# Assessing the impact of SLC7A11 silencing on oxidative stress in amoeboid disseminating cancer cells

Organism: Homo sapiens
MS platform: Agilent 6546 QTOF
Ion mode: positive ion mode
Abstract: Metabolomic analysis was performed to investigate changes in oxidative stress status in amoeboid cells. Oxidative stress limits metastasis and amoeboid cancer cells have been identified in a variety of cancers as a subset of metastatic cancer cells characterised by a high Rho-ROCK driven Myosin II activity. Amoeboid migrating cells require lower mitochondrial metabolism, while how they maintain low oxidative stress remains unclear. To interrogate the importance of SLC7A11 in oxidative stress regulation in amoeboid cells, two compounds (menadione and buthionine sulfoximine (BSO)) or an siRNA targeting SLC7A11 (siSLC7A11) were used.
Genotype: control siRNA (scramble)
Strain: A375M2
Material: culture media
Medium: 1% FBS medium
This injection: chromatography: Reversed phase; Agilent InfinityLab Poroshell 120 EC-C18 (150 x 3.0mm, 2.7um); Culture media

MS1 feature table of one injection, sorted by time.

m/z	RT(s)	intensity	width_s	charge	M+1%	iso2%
503.188	619	1.3e4	5	1	29	-
130.085	619	1.1e4	6	-	-	-
148.074	619	9.0e3	8	-	-	-
516.309	619	7.8e3	6	-	-	-
322.172	619	7.4e3	5	-	-	-
226.053	619	6.9e3	6	-	-	-
103.053	619	6.3e3	12	-	-	-
269.109	619	6.3e3	7	-	-	-
328.126	620	4.0e4	6	1	19	-
300.131	620	3.7e4	6	-	-	-
236.898	620	3.1e4	24	-	-	-
176.969	620	2.8e4	26	-	-	-
428.825	620	1.8e4	32	-	-	-
534.116	620	1.7e4	6	1	36	-
198.939	620	1.6e4	26	-	-	-
746.180	620	1.3e4	10	1	37	22
340.175	620	1.0e4	7	2	47	-
412.084	620	9.8e3	11	-	-	-
242.031	620	9.3e3	8	-	-	-
713.416	620	9.0e3	5	1	38	-
262.112	620	8.7e3	5	-	-	-
627.314	620	8.5e3	5	-	-	-
652.405	620	7.9e3	5	1	38	-
158.079	620	7.9e3	6	-	-	-
102.924	621	2.8e4	25	-	-	-
412.858	621	1.4e4	45	-	-	-
453.339	621	1.2e4	7	1	28	-
158.058	621	1.0e4	7	-	-	-
491.295	621	7.8e3	5	-	-	-
258.879	621	6.7e3	22	-	-	-
132.043	621	6.1e3	6	-	-	-
180.928	622	1.4e4	25	-	-	-
298.867	622	1.2e4	10	-	-	-
218.887	622	8.2e3	24	-	-	-
1032.976	623	1.1e4	6	2	104	-
643.104	623	7.8e3	7	-	-	-
116.940	624	2.2e4	25	-	-	-
386.188	624	1.1e4	8	-	-	-
824.215	625	4.2e4	7	1	34	18
490.119	625	2.0e4	8	1	25	-
295.112	625	1.7e4	7	-	-	-
846.196	625	1.2e4	8	1	19	27
587.146	625	1.0e4	10	1	25	-
117.930	625	7.8e3	15	-	-	-
323.156	625	6.4e3	7	-	-	-
109.942	625	6.4e3	32	-	-	-
361.077	625	6.1e3	9	-	-	-
528.196	625	6.0e3	11	-	-	-
665.181	626	1.9e4	7	1	25	14
345.138	626	9.8e3	7	-	-	-
309.127	626	6.9e3	8	-	-	-
701.386	627	3.2e4	6	1	39	11
362.188	627	2.6e4	5	2	49	-
881.335	627	8.0e3	6	2	85	-
870.345	627	6.1e3	7	2	128	-
260.183	628	1.6e4	6	-	-	-
470.183	629	9.2e3	6	-	-	-
434.841	630	1.0e4	23	-	-	-
202.922	630	8.7e3	31	-	-	-
125.026	630	7.8e3	11	-	-	-
136.930	630	6.9e3	25	-	-	-
366.959	631	2.7e4	11	1	16	-
382.924	631	2.1e4	16	-	-	-
388.941	631	1.6e4	11	-	-	-
196.915	631	9.3e3	13	-	-	-
467.086	631	6.9e3	7	-	-	-
534.968	631	6.7e3	9	-	-	-
321.059	632	3.5e4	9	1	18	-
169.016	632	1.0e4	11	-	-	-
210.041	632	7.0e3	10	-	-	-
450.806	632	6.5e3	21	-	-	-
745.412	633	2.2e4	5	1	35	-
384.201	633	2.1e4	5	2	36	-
473.103	633	1.4e4	8	1	26	-
294.102	633	1.4e4	13	-	-	-
157.016	633	1.3e4	12	-	-	-
242.915	633	1.0e4	26	-	-	-
248.097	633	1.0e4	6	-	-	-
252.862	633	9.9e3	17	-	-	-
267.154	633	7.1e3	8	-	-	-
456.823	633	5.9e3	22	-	-	-
140.949	635	9.0e3	27	-	-	-
272.183	636	1.5e4	5	-	-	-
232.026	636	1.5e4	7	-	-	-
238.043	636	1.1e4	7	-	-	-
407.988	636	8.9e3	7	-	-	-
1034.282	636	5.9e3	6	2	93	-
270.074	637	1.8e4	5	-	-	-
1031.272	637	1.2e4	5	-	-	-
821.026	637	1.2e4	5	-	-	-
824.221	637	1.1e4	5	-	-	-
1036.763	637	8.1e3	5	-	-	-
1036.266	637	8.0e3	4	2	90	-
504.172	637	7.8e3	5	-	-	-
820.227	637	7.6e3	5	-	-	-
1042.018	637	7.2e3	4	-	-	-
347.061	637	7.2e3	8	-	-	-
1034.536	637	6.6e3	5	-	-	-
1042.267	637	6.4e3	4	-	-	-
783.796	637	6.4e3	4	-	-	-
